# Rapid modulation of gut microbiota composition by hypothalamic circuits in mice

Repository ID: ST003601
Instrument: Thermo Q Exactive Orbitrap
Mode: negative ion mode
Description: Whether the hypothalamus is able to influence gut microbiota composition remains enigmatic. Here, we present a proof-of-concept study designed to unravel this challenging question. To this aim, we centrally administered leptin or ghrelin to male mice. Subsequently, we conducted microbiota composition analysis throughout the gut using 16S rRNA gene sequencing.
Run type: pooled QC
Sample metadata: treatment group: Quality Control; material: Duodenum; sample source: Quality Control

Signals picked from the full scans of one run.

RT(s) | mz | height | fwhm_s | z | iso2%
1920 | 82.9724 | 4.9e5 | 42 | - | -
1920 | 137.0004 | 6.5e4 | 26 | - | -
1920 | 146.9728 | 5.2e4 | 32 | - | -
1920 | 327.2334 | 3.0e4 | 35 | - | -
1920 | 132.0678 | 3.0e4 | 19 | - | -
1920 | 329.9227 | 2.8e4 | 42 | - | -
1920 | 127.0050 | 2.2e4 | 48 | - | -
1920 | 152.0113 | 2.2e4 | 48 | - | -
1923 | 91.0013 | 6.7e5 | 26 | - | -
1927 | 164.0114 | 2.6e4 | 103 | - | -
1930 | 132.8691 | 9.9e5 | 29 | - | -
1930 | 91.0279 | 1.5e5 | 32 | - | -
1930 | 177.0424 | 3.1e4 | 145 | - | -
1933 | 112.9829 | 5.4e4 | 45 | - | -
1939 | 185.0233 | 2.3e4 | 35 | - | -
1943 | 121.9454 | 9.1e5 | 19 | - | -
1943 | 61.9899 | 7.4e4 | 26 | - | -
1943 | 132.0216 | 2.4e4 | 29 | - | -
1946 | 97.0052 | 3.0e4 | 29 | - | -
1949 | 263.8911 | 3.2e4 | 64 | - | -
1952 | 137.0004 | 8.4e4 | 26 | - | -
1952 | 182.9226 | 7.2e4 | 64 | - | -
1952 | 125.0257 | 3.0e4 | 23 | - | -
1952 | 112.0054 | 3.0e4 | 19 | - | -
1952 | 164.8920 | 2.3e4 | 39 | - | -
1959 | 137.9062 | 2.6e4 | 52 | - | -
1962 | 121.9454 | 9.6e5 | 29 | - | -
1962 | 68.9958 | 9.4e5 | 19 | - | -
